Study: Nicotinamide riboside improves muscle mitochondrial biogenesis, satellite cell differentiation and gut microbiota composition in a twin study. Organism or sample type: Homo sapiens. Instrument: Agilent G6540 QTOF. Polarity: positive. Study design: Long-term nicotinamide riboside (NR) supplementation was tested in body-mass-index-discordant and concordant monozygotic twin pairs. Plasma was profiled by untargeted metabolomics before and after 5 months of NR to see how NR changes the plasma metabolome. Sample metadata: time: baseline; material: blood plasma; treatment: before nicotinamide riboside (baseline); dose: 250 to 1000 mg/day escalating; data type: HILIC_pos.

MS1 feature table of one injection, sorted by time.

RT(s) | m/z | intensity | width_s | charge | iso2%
540 | 316.320 | 3.7e2 | 10 | - | -
541 | 243.287 | 4.6e2 | 16 | - | -
541 | 565.568 | 4.2e2 | 18 | - | -
541 | 384.347 | 9.9e2 | 65 | - | -
541 | 276.195 | 7.3e2 | 10 | - | -
541 | 208.135 | 6.3e2 | 9 | - | -
543 | 168.121 | 5.3e2 | 4 | - | -
543 | 452.390 | 5.1e2 | 7 | - | -
543 | 255.945 | 4.7e2 | 11 | - | -
543 | 211.088 | 4.2e2 | 8 | - | -
543 | 136.931 | 4.2e2 | 25 | - | -
543 | 483.407 | 3.9e2 | 23 | - | -
544 | 211.002 | 3.9e2 | 12 | - | -
544 | 141.958 | 1.0e3 | 9 | - | -
544 | 308.294 | 4.9e2 | 9 | - | -
544 | 393.291 | 4.3e2 | 15 | - | -
544 | 600.463 | 4.0e2 | 2 | - | -
545 | 336.321 | 6.0e2 | 4 | - | -
545 | 380.337 | 5.0e2 | 31 | - | -
546 | 199.130 | 6.6e2 | 16 | - | -
546 | 709.515 | 4.0e2 | 7 | - | -
546 | 223.114 | 3.9e2 | 12 | - | -
547 | 538.541 | 4.6e2 | 9 | - | -
547 | 288.227 | 3.6e2 | 4 | - | -
547 | 225.131 | 6.5e2 | 13 | - | -
547 | 229.198 | 5.3e2 | 27 | - | -
547 | 203.065 | 4.4e2 | 9 | - | -
547 | 676.680 | 3.6e2 | 8 | - | -
548 | 364.343 | 4.0e2 | 7 | - | -
549 | 214.253 | 3.9e2 | 7 | - | -
549 | 226.178 | 5.2e2 | 12 | - | -
550 | 244.193 | 7.6e2 | 6 | - | -
550 | 556.442 | 6.3e2 | 8 | - | -
550 | 273.252 | 5.4e2 | 5 | - | -
550 | 358.367 | 4.4e2 | 20 | - | -
551 | 103.050 | 4.7e2 | 6 | - | -
551 | 336.326 | 5.8e2 | 5 | - | -
551 | 354.335 | 3.7e2 | 5 | - | -
552 | 570.461 | 6.2e2 | 5 | - | -
553 | 142.097 | 6.8e2 | 3 | - | -
553 | 384.345 | 6.8e2 | 5 | - | -
553 | 708.509 | 5.6e2 | 44 | - | -
554 | 312.362 | 4.8e2 | 16 | - | -
554 | 193.142 | 8.3e2 | 37 | - | -
554 | 111.056 | 6.5e2 | 4 | - | -
554 | 428.338 | 6.2e2 | 7 | - | -
554 | 291.905 | 5.6e2 | 4 | - | -
554 | 229.201 | 4.1e2 | 6 | - | -
554 | 275.935 | 3.8e2 | 7 | - | -
555 | 239.081 | 6.9e2 | 10 | - | -
555 | 408.365 | 6.3e2 | 17 | - | -
555 | 150.112 | 4.4e2 | 3 | - | -
556 | 112.039 | 5.7e2 | 10 | - | -
556 | 424.365 | 5.5e2 | 8 | - | -
557 | 226.159 | 6.5e2 | 21 | - | -
557 | 570.456 | 5.8e2 | 4 | - | -
557 | 316.320 | 6.0e2 | 10 | - | -
557 | 152.946 | 5.2e2 | 7 | - | -
557 | 257.222 | 3.8e2 | 5 | - | -
558 | 235.092 | 7.4e2 | 24 | - | -
558 | 225.129 | 6.8e2 | 2 | - | -
558 | 924.018 | 4.0e2 | 6 | - | -
559 | 237.234 | 5.1e2 | 7 | - | -
560 | 137.069 | 5.6e2 | 6 | - | -
560 | 413.267 | 5.0e2 | 14 | - | -
560 | 336.323 | 4.4e2 | 6 | - | -
560 | 540.447 | 3.9e2 | 5 | - | -
560 | 227.177 | 5.5e2 | 12 | - | -
560 | 203.064 | 5.0e2 | 10 | - | -
560 | 393.291 | 4.1e2 | 7 | - | -
561 | 452.397 | 5.7e2 | 4 | - | -
561 | 364.339 | 4.8e2 | 12 | - | -
561 | 210.161 | 4.0e2 | 10 | - | -
562 | 437.348 | 7.8e2 | 6 | - | -
562 | 614.485 | 4.8e2 | 12 | - | -
562 | 146.081 | 4.5e2 | 11 | - | -
562 | 707.490 | 3.8e2 | 24 | - | -
562 | 428.383 | 3.7e2 | 14 | - | -
562 | 124.039 | 5.7e2 | 9 | - | -
562 | 346.008 | 3.7e2 | 5 | - | -
563 | 468.389 | 8.1e2 | 22 | - | -
563 | 239.149 | 3.7e2 | 3 | - | -
563 | 182.985 | 1.1e3 | 17 | - | -
563 | 496.423 | 4.8e2 | 6 | - | -
563 | 385.349 | 3.9e2 | 7 | - | -
564 | 199.143 | 4.3e2 | 7 | - | -
565 | 395.356 | 3.9e2 | 8 | - | -
565 | 172.956 | 6.6e2 | 8 | - | -
565 | 424.362 | 5.5e2 | 29 | - | -
566 | 166.122 | 4.5e2 | 12 | - | -
566 | 435.322 | 1.0e3 | 43 | - | -
566 | 199.138 | 4.8e2 | 6 | - | -
566 | 289.291 | 4.5e2 | 5 | - | -
567 | 143.117 | 6.4e2 | 17 | - | -
567 | 193.930 | 5.2e2 | 13 | - | -
567 | 658.508 | 4.1e2 | 12 | - | -
567 | 84.960 | 3.7e2 | 6 | - | -
568 | 212.143 | 4.9e2 | 6 | - | -
568 | 413.261 | 3.9e2 | 3 | - | -
568 | 165.112 | 5.9e2 | 21 | - | -
568 | 226.181 | 5.7e2 | 11 | - | -
568 | 181.134 | 3.8e2 | 12 | - | -
569 | 139.049 | 5.4e2 | 4 | - | -
569 | 244.191 | 1.0e3 | 14 | - | -
569 | 239.081 | 6.1e2 | 9 | - | -
569 | 251.185 | 5.0e2 | 5 | - | -
569 | 103.050 | 3.7e2 | 16 | - | -
570 | 132.102 | 8.2e2 | 15 | - | -
570 | 512.414 | 6.6e2 | 3 | - | -
570 | 395.168 | 4.7e2 | 18 | - | -
570 | 136.931 | 4.6e2 | 7 | - | -
570 | 380.334 | 4.3e2 | 5 | - | -
571 | 924.015 | 4.1e2 | 16 | - | -
571 | 600.469 | 3.7e2 | 12 | - | -
571 | 496.416 | 5.3e2 | 5 | - | -
571 | 112.039 | 4.5e2 | 10 | - | -
572 | 161.071 | 4.3e2 | 7 | - | -
572 | 584.475 | 3.7e2 | 4 | - | -
573 | 350.326 | 6.4e2 | 13 | - | -
573 | 312.363 | 3.8e2 | 8 | - | -
574 | 380.336 | 5.4e2 | 10 | - | -
574 | 243.207 | 4.0e2 | 9 | - | -
574 | 276.195 | 8.5e2 | 15 | - | -
575 | 225.131 | 5.9e2 | 24 | - | -
575 | 199.140 | 5.3e2 | 4 | - | -
575 | 243.287 | 4.6e2 | 14 | - | -
575 | 483.409 | 3.9e2 | 5 | - | -
576 | 136.111 | 1.0e3 | 5 | - | -
576 | 419.312 | 4.9e2 | 8 | - | -
576 | 193.929 | 4.9e2 | 3 | - | -
576 | 679.513 | 4.5e2 | 12 | - | -
576 | 58.064 | 3.8e2 | 11 | - | -
577 | 123.084 | 8.6e2 | 35 | - | -
577 | 147.055 | 3.6e2 | 21 | - | -
577 | 279.159 | 6.3e2 | 35 | - | -
577 | 227.173 | 4.5e2 | 10 | - | -
577 | 239.151 | 4.0e2 | 3 | - | -
578 | 413.267 | 5.5e2 | 9 | - | -
578 | 325.200 | 4.1e2 | 13 | - | -
579 | 468.390 | 6.3e2 | 13 | - | -
579 | 565.565 | 3.7e2 | 9 | - | -
579 | 145.076 | 8.1e2 | 7 | - | -
579 | 369.382 | 4.3e2 | 9 | - | -
579 | 156.112 | 3.6e2 | 6 | - | -
580 | 709.515 | 4.7e2 | 8 | - | -
580 | 182.986 | 1.3e3 | 7 | - | -
580 | 226.179 | 5.1e2 | 4 | - | -
581 | 393.285 | 6.0e2 | 10 | - | -
581 | 452.394 | 5.8e2 | 27 | - | -
581 | 556.441 | 5.4e2 | 16 | - | -
582 | 384.347 | 1.1e3 | 13 | - | -
582 | 124.039 | 5.0e2 | 5 | - | -
582 | 429.403 | 3.6e2 | 12 | - | -
583 | 193.930 | 6.8e2 | 21 | - | -
583 | 212.146 | 6.6e2 | 6 | - | -
584 | 84.959 | 5.0e2 | 7 | - | -
584 | 437.345 | 1.0e3 | 10 | - | -
584 | 172.956 | 6.6e2 | 24 | - | -
584 | 537.540 | 4.9e2 | 6 | - | -
584 | 364.338 | 4.0e2 | 10 | - | -
584 | 148.107 | 3.8e2 | 10 | - | -
585 | 226.184 | 5.2e2 | 4 | - | -
585 | 123.083 | 4.8e2 | 5 | - | -
585 | 227.174 | 4.1e2 | 5 | - | -
585 | 540.447 | 5.1e2 | 20 | - | -
585 | 322.285 | 5.1e2 | 10 | - | -
586 | 239.083 | 5.7e2 | 4 | - | -
586 | 103.050 | 4.9e2 | 17 | - | -
586 | 199.129 | 4.7e2 | 6 | - | -
587 | 496.420 | 4.7e2 | 34 | - | -
587 | 226.180 | 6.1e2 | 2 | - | -
588 | 537.534 | 6.4e2 | 10 | - | -
588 | 251.184 | 5.2e2 | 3 | - | -
588 | 166.122 | 4.7e2 | 9 | - | -
588 | 398.368 | 3.6e2 | 5 | - | -
588 | 284.294 | 6.0e2 | 9 | - | -
588 | 223.154 | 3.8e2 | 5 | - | -
589 | 111.055 | 5.9e2 | 11 | - | -
589 | 512.414 | 4.3e2 | 31 | - | -
590 | 395.166 | 4.1e2 | 6 | - | -
590 | 358.368 | 4.0e2 | 15 | - | -
590 | 275.932 | 4.3e2 | 4 | - | -
591 | 225.128 | 5.4e2 | 4 | - | -
591 | 291.906 | 4.3e2 | 11 | - | -
592 | 139.123 | 9.4e2 | 12 | - | -
592 | 372.346 | 4.8e2 | 10 | - | -
593 | 234.955 | 3.9e2 | 11 | - | -
594 | 229.199 | 7.2e2 | 3 | - | -
594 | 142.947 | 4.3e2 | 10 | - | -
595 | 223.151 | 5.6e2 | 4 | - | -
595 | 123.086 | 5.5e2 | 7 | - | -
595 | 273.252 | 4.8e2 | 9 | - | -
595 | 211.090 | 3.6e2 | 6 | - | -
596 | 325.202 | 5.4e2 | 7 | - | -
596 | 266.222 | 4.4e2 | 16 | - | -
596 | 142.097 | 8.5e2 | 7 | - | -
596 | 538.539 | 3.8e2 | 27 | - | -
598 | 336.323 | 7.9e2 | 52 | - | -
598 | 150.113 | 4.8e2 | 12 | - | -
598 | 316.321 | 6.6e2 | 15 | - | -
599 | 165.112 | 6.9e2 | 19 | - | -
599 | 124.039 | 4.5e2 | 29 | - | -
599 | 157.134 | 3.9e2 | 5 | - | -
599 | 537.537 | 6.5e2 | 9 | - | -
599 | 227.173 | 6.3e2 | 7 | - | -
599 | 556.440 | 4.1e2 | 27 | - | -
600 | 114.065 | 4.8e2 | 11 | - | -
600 | 90.935 | 3.6e2 | 11 | - | -
601 | 226.180 | 5.9e2 | 6 | - | -
601 | 146.080 | 5.1e2 | 7 | - | -
601 | 419.318 | 3.9e2 | 4 | - | -
601 | 658.512 | 4.1e2 | 6 | - | -
601 | 139.050 | 3.6e2 | 5 | - | -
601 | 155.082 | 3.6e2 | 7 | - | -
601 | 291.907 | 3.6e2 | 7 | - | -
602 | 384.402 | 7.6e2 | 18 | - | -
602 | 225.131 | 7.0e2 | 52 | - | -
603 | 924.014 | 4.7e2 | 40 | - | -
603 | 210.159 | 3.7e2 | 9 | - | -
604 | 413.267 | 3.8e2 | 13 | - | -
604 | 149.023 | 1.1e3 | 24 | - | -
604 | 384.349 | 7.9e2 | 9 | - | -
604 | 675.676 | 5.8e2 | 8 | - | -
604 | 114.092 | 5.4e2 | 12 | - | -
605 | 212.145 | 4.7e2 | 12 | - | -
606 | 235.002 | 5.0e2 | 9 | - | -
606 | 203.063 | 4.0e2 | 21 | - | -
606 | 419.313 | 3.7e2 | 11 | - | -
607 | 239.149 | 7.4e2 | 7 | - | -
607 | 218.984 | 3.9e2 | 3 | - | -
607 | 394.164 | 1.5e3 | 19 | - | -
607 | 222.113 | 1.0e3 | 86 | - | -
608 | 145.075 | 5.3e2 | 8 | - | -
608 | 310.310 | 5.3e2 | 26 | - | -
608 | 210.159 | 4.0e2 | 13 | - | -
609 | 212.148 | 6.6e2 | 12 | - | -
609 | 408.367 | 4.9e2 | 12 | - | -
609 | 393.290 | 5.7e2 | 24 | - | -
609 | 322.284 | 5.5e2 | 12 | - | -
609 | 340.351 | 5.5e2 | 9 | - | -
609 | 226.160 | 4.8e2 | 8 | - | -
610 | 429.400 | 3.7e2 | 9 | - | -
610 | 193.142 | 9.3e2 | 25 | - | -
610 | 208.133 | 9.2e2 | 8 | - | -
610 | 708.510 | 7.7e2 | 14 | - | -
610 | 428.335 | 5.5e2 | 7 | - | -
610 | 177.956 | 4.2e2 | 18 | - | -
611 | 372.348 | 5.6e2 | 4 | - | -
611 | 369.381 | 4.0e2 | 13 | - | -
611 | 284.295 | 3.9e2 | 4 | - | -
611 | 243.287 | 3.6e2 | 8 | - | -
612 | 137.070 | 6.7e2 | 25 | - | -
612 | 227.175 | 6.1e2 | 11 | - | -
612 | 273.252 | 4.6e2 | 10 | - | -
612 | 146.079 | 4.5e2 | 7 | - | -
613 | 239.150 | 6.9e2 | 8 | - | -
613 | 123.085 | 8.3e2 | 21 | - | -
613 | 196.153 | 5.1e2 | 5 | - | -
613 | 358.367 | 4.0e2 | 20 | - | -
614 | 132.102 | 1.0e3 | 26 | - | -
615 | 214.251 | 4.4e2 | 4 | - | -
615 | 395.166 | 4.3e2 | 8 | - | -
618 | 281.196 | 5.9e2 | 7 | - | -
619 | 139.123 | 1.1e3 | 5 | - | -
619 | 123.055 | 5.6e2 | 14 | - | -
620 | 195.185 | 8.0e2 | 11 | - | -
620 | 384.403 | 7.3e2 | 9 | - | -
620 | 340.345 | 4.5e2 | 6 | - | -
620 | 322.284 | 3.6e2 | 4 | - | -
620 | 181.133 | 3.6e2 | 10 | - | -
620 | 316.321 | 4.3e2 | 10 | - | -
621 | 239.081 | 6.0e2 | 17 | - | -
621 | 226.181 | 4.7e2 | 5 | - | -
621 | 127.086 | 4.0e2 | 6 | - | -
621 | 165.111 | 9.4e2 | 10 | - | -
621 | 512.412 | 4.4e2 | 7 | - | -
621 | 322.288 | 4.1e2 | 6 | - | -
622 | 237.233 | 7.1e2 | 15 | - | -
622 | 185.128 | 4.3e2 | 15 | - | -
623 | 129.102 | 6.7e2 | 7 | - | -
623 | 125.071 | 5.7e2 | 10 | - | -
623 | 143.118 | 5.1e2 | 8 | - | -
623 | 227.174 | 4.7e2 | 5 | - | -
623 | 614.484 | 4.1e2 | 27 | - | -
623 | 139.048 | 3.7e2 | 16 | - | -
623 | 110.059 | 3.7e2 | 7 | - | -
624 | 239.151 | 7.3e2 | 4 | - | -
624 | 157.169 | 6.3e2 | 3 | - | -
624 | 178.107 | 4.8e2 | 6 | - | -
624 | 419.315 | 4.4e2 | 8 | - | -
624 | 155.082 | 4.3e2 | 5 | - | -
624 | 113.132 | 3.8e2 | 7 | - | -
624 | 196.154 | 4.6e2 | 6 | - | -
624 | 312.360 | 3.8e2 | 6 | - | -
625 | 193.143 | 1.1e3 | 24 | - | -
625 | 428.334 | 4.4e2 | 4 | - | -
625 | 380.337 | 4.2e2 | 9 | - | -
625 | 218.984 | 3.9e2 | 10 | - | -
626 | 675.673 | 6.1e2 | 4 | - | -
626 | 424.361 | 4.4e2 | 9 | - | -
626 | 193.930 | 5.8e2 | 20 | - | -
627 | 251.186 | 1.1e3 | 19 | - | -
627 | 309.227 | 8.9e2 | 20 | - | -
627 | 196.151 | 5.6e2 | 13 | - | -
627 | 924.016 | 4.7e2 | 4 | - | -
628 | 166.122 | 4.9e2 | 12 | - | -
629 | 214.253 | 4.6e2 | 18 | - | -
629 | 289.289 | 3.9e2 | 10 | - | -
629 | 182.137 | 4.5e2 | 3 | - | -
629 | 291.905 | 4.2e2 | 4 | - | -
630 | 312.364 | 4.5e2 | 9 | - | -
630 | 395.171 | 4.1e2 | 7 | - | -
631 | 336.326 | 6.8e2 | 9 | - | -
631 | 114.091 | 4.0e2 | 7 | - | -
631 | 117.091 | 3.8e2 | 20 | - | -
631 | 152.117 | 1.3e3 | 17 | - | -
631 | 239.149 | 1.1e3 | 23 | - | -
631 | 209.138 | 9.4e2 | 18 | - | -
632 | 340.349 | 4.0e2 | 8 | - | -
632 | 178.121 | 4.1e2 | 13 | - | -
633 | 150.113 | 9.2e2 | 4 | - | -
633 | 256.176 | 7.1e2 | 14 | - | -
633 | 227.175 | 4.6e2 | 7 | - | -
633 | 103.050 | 3.8e2 | 13 | - | -
633 | 155.081 | 3.6e2 | 5 | - | -
634 | 111.055 | 6.8e2 | 5 | - | -
634 | 316.322 | 4.5e2 | 14 | - | -
634 | 114.066 | 4.2e2 | 12 | - | -
635 | 281.197 | 7.5e2 | 12 | - | -
635 | 223.154 | 1.4e3 | 22 | - | -
635 | 119.089 | 1.4e3 | 6 | - | -
635 | 159.123 | 4.0e2 | 6 | - | -
635 | 312.235 | 3.8e2 | 4 | - | -
635 | 59.048 | 3.8e2 | 11 | - | -
635 | 133.084 | 3.8e2 | 10 | - | -
636 | 203.061 | 7.5e2 | 6 | - | -
636 | 267.181 | 4.6e2 | 9 | - | -
637 | 295.212 | 1.0e3 | 31 | - | -
637 | 199.130 | 7.4e2 | 8 | - | -
637 | 196.154 | 6.8e2 | 13 | - | -
637 | 419.316 | 5.6e2 | 6 | - | -
637 | 393.290 | 5.1e2 | 17 | - | -
637 | 157.170 | 3.9e2 | 5 | - | -
637 | 676.679 | 3.7e2 | 9 | - | -
637 | 708.506 | 5.4e2 | 18 | - | -
638 | 382.380 | 1.2e3 | 9 | - | -
638 | 109.076 | 1.2e3 | 59 | - | -
638 | 279.157 | 6.6e2 | 9 | - | -
638 | 152.100 | 6.1e2 | 6 | - | -
638 | 395.164 | 6.0e2 | 4 | - | -
638 | 277.200 | 4.0e2 | 7 | - | -
638 | 113.133 | 3.6e2 | 2 | - | -
639 | 213.156 | 3.7e2 | 4 | - | -
639 | 358.095 | 3.5e2 | 4 | - | -
640 | 89.059 | 7.6e2 | 7 | - | -
640 | 239.080 | 6.1e2 | 4 | - | -
640 | 273.254 | 5.7e2 | 6 | - | -
640 | 139.047 | 4.7e2 | 7 | - | -
640 | 237.233 | 4.4e2 | 12 | - | -
640 | 312.239 | 3.7e2 | 6 | - | -
640 | 294.205 | 3.7e2 | 5 | - | -
640 | 195.185 | 4.0e2 | 5 | - | -
641 | 237.170 | 1.5e3 | 16 | - | -
641 | 129.102 | 5.2e2 | 13 | - | -
641 | 251.151 | 4.1e2 | 8 | - | -
641 | 296.212 | 3.8e2 | 5 | - | -
642 | 708.512 | 1.7e3 | 5 | 1 | -
642 | 707.492 | 9.1e2 | 4 | - | -
642 | 155.081 | 4.6e2 | 9 | - | -
642 | 168.123 | 1.9e3 | 20 | - | -
642 | 494.564 | 5.2e2 | 3 | - | -
642 | 209.100 | 4.2e2 | 6 | - | -
643 | 179.127 | 7.7e2 | 3 | - | -
643 | 694.495 | 3.6e2 | 4 | - | -
643 | 728.597 | 6.4e2 | 8 | - | -
643 | 714.587 | 5.5e2 | 4 | - | -
644 | 162.127 | 4.5e2 | 10 | - | -
644 | 593.596 | 4.5e2 | 7 | - | -
645 | 172.956 | 6.5e2 | 9 | - | -
645 | 257.222 | 3.8e2 | 5 | - | -
645 | 698.592 | 3.6e2 | 4 | - | -
645 | 64.016 | 7.8e2 | 9 | - | -
645 | 282.282 | 5.2e2 | 4 | - | -
645 | 107.070 | 4.4e2 | 3 | - | -
645 | 381.342 | 3.8e2 | 7 | - | -
646 | 726.632 | 4.1e2 | 6 | - | -
646 | 615.482 | 4.0e2 | 4 | - | -
646 | 784.668 | 3.5e2 | 3 | - | -
646 | 550.628 | 4.3e2 | 12 | - | -
647 | 439.384 | 6.2e2 | 6 | - | -
647 | 235.000 | 4.3e2 | 4 | - | -
647 | 812.694 | 4.1e2 | 6 | - | -
647 | 195.184 | 3.9e2 | 7 | - | -
648 | 277.195 | 4.7e2 | 6 | - | -
650 | 683.599 | 8.1e2 | 6 | 1 | -
650 | 700.627 | 8.5e2 | 6 | 1 | -
651 | 820.737 | 3.9e2 | 8 | - | -
651 | 211.087 | 5.3e2 | 9 | - | -
652 | 395.356 | 1.1e3 | 11 | - | -
652 | 796.736 | 4.9e2 | 7 | - | -
